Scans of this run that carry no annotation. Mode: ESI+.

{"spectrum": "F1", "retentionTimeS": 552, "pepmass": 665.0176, "mass_to_charge": [115.112,173.152,175.133,261.202,283.254,337.100,357.286,416.322,542.327,656.001,656.492,657.486,658.134,658.465,660.128,661.474,662.504,665.008], "height": [16,11,11,12,12,13,13,14,13,26,18,12,12,12,13,12,22,100]}

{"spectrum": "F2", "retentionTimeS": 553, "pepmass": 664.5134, "mass_to_charge": [115.112,146.091,157.126,159.137,173.154,203.165,231.194,272.195,284.264,302.209,345.240,387.232,474.355,656.001,656.497,657.003,657.498,664.509], "height": [5,3,4,3,10,4,5,3,4,3,7,3,3,18,16,5,4,100]}

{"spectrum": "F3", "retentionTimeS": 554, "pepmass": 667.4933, "mass_to_charge": [115.110,117.090,173.153,231.194,233.175,269.717,289.237,298.738,655.993,656.498,656.998,657.491,658.479,658.968,664.509,665.011,665.513,667.488], "height": [10,8,16,4,5,5,4,4,12,8,4,4,6,4,85,100,47,74]}

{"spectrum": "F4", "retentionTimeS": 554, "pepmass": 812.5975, "mass_to_charge": [115.110,117.090,173.153,174.155,175.132,231.194,233.171,255.153,289.235,291.214,429.283,801.102,801.599,802.104,809.618,810.118,810.617,812.595], "height": [10,9,18,6,6,8,5,2,4,3,3,3,3,4,100,100,62,76]}

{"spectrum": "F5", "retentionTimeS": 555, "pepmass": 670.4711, "mass_to_charge": [115.112,173.153,174.153,214.154,231.194,369.266,427.309,658.471,658.976,666.800,666.986,667.489,667.650,667.991,668.489,670.464], "height": [4,11,3,2,3,3,2,5,4,2,96,100,2,36,18,27]}

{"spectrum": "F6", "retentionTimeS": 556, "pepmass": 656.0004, "mass_to_charge": [115.111,116.115,173.153,175.132,214.154,231.196,241.200,243.175,250.206,269.720,298.739,301.221,327.760,328.260,330.229,347.274,385.800,655.995], "height": [53,15,82,13,11,15,17,11,16,32,22,19,24,13,11,13,11,100]}

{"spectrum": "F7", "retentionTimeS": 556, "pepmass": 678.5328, "mass_to_charge": [115.109,117.089,129.983,330.249,337.102,365.134,366.143,555.724,656.493,658.476,666.466,671.002,674.974,675.478,675.976,676.459,676.657,678.528], "height": [6,6,5,6,23,34,16,6,6,6,9,10,12,17,13,12,8,100]}

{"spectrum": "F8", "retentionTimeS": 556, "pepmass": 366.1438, "mass_to_charge": [129.985,176.972,243.099,253.215,281.941,317.665], "height": [88,92,96,100,92,100]}

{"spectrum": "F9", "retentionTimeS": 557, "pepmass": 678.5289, "mass_to_charge": [117.091,135.001,174.158,324.329,337.104,338.112,365.135,582.161,670.154,670.463,674.061,674.977,675.474,675.990,676.456,676.483,676.971,678.525], "height": [6,5,8,5,14,11,24,5,6,5,5,14,16,21,8,9,12,100]}

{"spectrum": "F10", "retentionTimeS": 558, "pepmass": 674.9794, "mass_to_charge": [115.111,173.152,231.196,249.160,321.753,331.237,337.103,365.131,427.294,506.859,580.747,619.397,667.465,670.969,671.473,671.959,672.488,674.972], "height": [9,11,7,6,8,7,15,18,7,8,6,7,12,21,14,10,7,100]}

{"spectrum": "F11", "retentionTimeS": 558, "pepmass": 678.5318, "mass_to_charge": [173.152,280.184,337.103,338.102,351.686,365.136,366.137,498.118,665.883,666.971,669.996,671.022,671.529,674.974,675.471,675.978,676.479,678.524], "height": [8,3,15,3,3,18,5,3,2,2,3,2,3,12,14,10,4,100]}

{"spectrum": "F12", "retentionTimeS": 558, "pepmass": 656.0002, "mass_to_charge": [115.112,117.090,173.151,214.156,231.193,233.172,250.198,269.716,270.219,272.190,289.238,298.737,301.214,327.761,347.276,356.776,385.800,655.992], "height": [18,24,55,17,43,17,12,29,12,19,21,16,14,14,11,11,12,100]}

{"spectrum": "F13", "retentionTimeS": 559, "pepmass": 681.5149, "mass_to_charge": [115.110,117.088,173.151,337.103,365.134,366.137,367.136,656.001,670.005,670.508,671.009,677.449,677.957,678.448,678.525,678.962,679.024,679.524], "height": [8,7,8,21,41,10,7,7,12,8,11,12,10,10,100,7,70,46]}

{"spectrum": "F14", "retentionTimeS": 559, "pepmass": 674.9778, "mass_to_charge": [115.108,117.088,173.150,192.947,271.130,337.102,365.136,417.231,491.908,633.218,655.995,666.475,670.964,671.009,671.494,671.579,672.477,674.972], "height": [23,9,16,8,9,11,23,11,9,12,9,9,13,11,14,9,17,100]}

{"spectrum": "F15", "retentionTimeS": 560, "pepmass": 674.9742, "mass_to_charge": [117.094,145.102,173.147,231.203,233.176,327.912,337.104,341.129,365.137,366.142,640.971,670.018,670.507,670.975,671.460,672.028,672.420,674.970], "height": [25,20,22,16,39,17,25,16,28,25,16,29,28,37,36,17,16,100]}

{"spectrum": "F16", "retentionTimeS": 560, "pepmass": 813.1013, "mass_to_charge": [115.111,117.089,173.152,174.156,231.193,233.173,289.236,327.761,445.305,801.107,801.605,802.111,809.397,809.613,810.116,810.619,811.116,813.096], "height": [12,7,18,4,9,8,4,3,2,2,3,3,2,66,100,83,27,43]}

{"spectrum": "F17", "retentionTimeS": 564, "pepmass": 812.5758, "mass_to_charge": [115.111,117.090,145.120,159.134,173.153,174.154,175.131,231.195,233.174,289.237,429.280,601.441,801.101,801.612,809.615,810.115,810.285,810.619], "height": [10,8,3,3,19,3,5,5,7,4,4,3,5,4,70,100,3,50]}

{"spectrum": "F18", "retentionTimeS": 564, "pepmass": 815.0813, "mass_to_charge": [115.112,117.089,173.150,231.193,301.218,311.217,371.242,387.279,429.282,717.514,810.608,811.121,811.627,812.094,812.595,812.912,813.096,815.070], "height": [6,3,6,3,4,3,3,3,3,3,3,8,6,100,84,3,60,31]}

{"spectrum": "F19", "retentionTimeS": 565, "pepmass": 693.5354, "mass_to_charge": [115.109,117.090,173.151,175.132,231.196,269.724,277.250,290.216,309.273,309.297,358.814,426.427,685.016,685.520,686.019,687.496,688.007,693.531], "height": [4,4,5,5,6,8,4,3,4,3,4,4,7,9,5,6,4,100]}

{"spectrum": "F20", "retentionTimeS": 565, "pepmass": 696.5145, "mass_to_charge": [173.158,231.190,233.171,291.222,296.232,311.296,327.214,526.817,680.466,685.016,685.511,686.025,692.526,693.528,693.652,694.030,694.534,696.509], "height": [13,6,9,6,5,4,4,4,5,11,12,6,4,100,5,80,29,72]}

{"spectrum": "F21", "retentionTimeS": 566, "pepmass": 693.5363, "mass_to_charge": [115.110,117.090,173.153,175.132,231.196,233.174,290.238,298.737,328.264,331.247,454.421,685.018,685.518,686.022,687.496,687.996,689.808,693.530], "height": [7,3,8,3,3,3,1,2,3,2,2,9,5,3,3,2,2,100]}

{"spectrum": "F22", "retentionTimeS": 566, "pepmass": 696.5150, "mass_to_charge": [115.110,117.090,159.140,173.152,174.156,175.130,231.197,280.267,685.021,685.515,686.017,687.497,687.992,693.530,693.658,694.032,694.533,696.509], "height": [8,5,4,16,4,4,8,4,12,18,8,5,4,100,4,92,53,70]}

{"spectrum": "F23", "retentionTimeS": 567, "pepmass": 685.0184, "mass_to_charge": [117.089,173.154,231.200,233.173,269.723,272.195,290.240,298.743,300.251,302.728,327.766,357.281,397.300,516.731,558.442,681.850,682.856,685.023], "height": [18,38,16,19,17,12,11,11,12,11,16,15,13,11,12,17,12,100]}

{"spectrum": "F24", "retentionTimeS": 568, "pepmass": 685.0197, "mass_to_charge": [115.111,117.090,173.152,231.192,232.198,233.174,243.175,269.717,289.231,327.757,347.276,356.786,365.132,385.799,423.834,683.168,683.491,685.016], "height": [29,32,96,28,17,20,19,39,14,17,19,15,15,18,21,19,19,100]}

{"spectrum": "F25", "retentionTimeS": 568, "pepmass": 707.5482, "mass_to_charge": [102.097,173.156,231.186,250.249,269.714,316.758,362.022,365.134,366.139,369.792,551.326,663.475,687.519,703.995,704.499,704.992,705.611,707.547], "height": [8,11,8,9,8,8,8,42,19,9,12,9,8,8,32,18,8,100]}

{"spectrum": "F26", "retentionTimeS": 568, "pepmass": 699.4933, "mass_to_charge": [115.111,173.152,185.137,429.283,487.325,687.997,695.534,696.007,696.509,697.014,697.512,699.491], "height": [4,5,2,3,2,3,4,65,100,42,23,25]}

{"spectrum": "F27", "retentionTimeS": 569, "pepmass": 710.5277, "mass_to_charge": [231.193,233.167,241.202,365.136,366.141,367.135,369.790,607.375,663.447,706.980,707.545,707.686,708.045,708.417,708.474,708.549,708.967,710.529], "height": [8,9,9,20,10,8,12,12,15,18,100,10,96,9,9,58,9,49]}

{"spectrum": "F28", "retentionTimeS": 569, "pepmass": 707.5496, "mass_to_charge": [108.083,115.111,117.088,175.132,350.256,365.133,366.133,551.333,607.403,687.501,699.049,703.990,704.493,704.985,705.497,705.952,706.018,707.545], "height": [5,8,8,5,5,40,5,8,5,5,7,24,17,13,11,6,5,100]}

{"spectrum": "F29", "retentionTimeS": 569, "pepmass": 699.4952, "mass_to_charge": [115.112,117.090,173.154,214.153,231.195,243.176,301.219,679.469,687.492,687.998,696.008,696.508,697.010,697.512,699.489], "height": [4,3,5,2,2,2,3,2,4,7,81,100,52,17,31]}

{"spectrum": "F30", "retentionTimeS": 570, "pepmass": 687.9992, "mass_to_charge": [115.111,117.089,159.140,173.152,185.128,231.195,233.173,269.720,272.200,273.196,289.234,327.758,330.230,347.279,685.018,685.518,686.018,687.992], "height": [23,29,17,92,16,49,16,50,18,16,29,25,16,15,74,100,73,35]}

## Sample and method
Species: Homo sapiens
Acquired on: maXis
Study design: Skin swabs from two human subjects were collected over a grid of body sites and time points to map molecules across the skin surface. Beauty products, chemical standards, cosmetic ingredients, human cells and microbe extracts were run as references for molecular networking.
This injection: material: skin swab
Data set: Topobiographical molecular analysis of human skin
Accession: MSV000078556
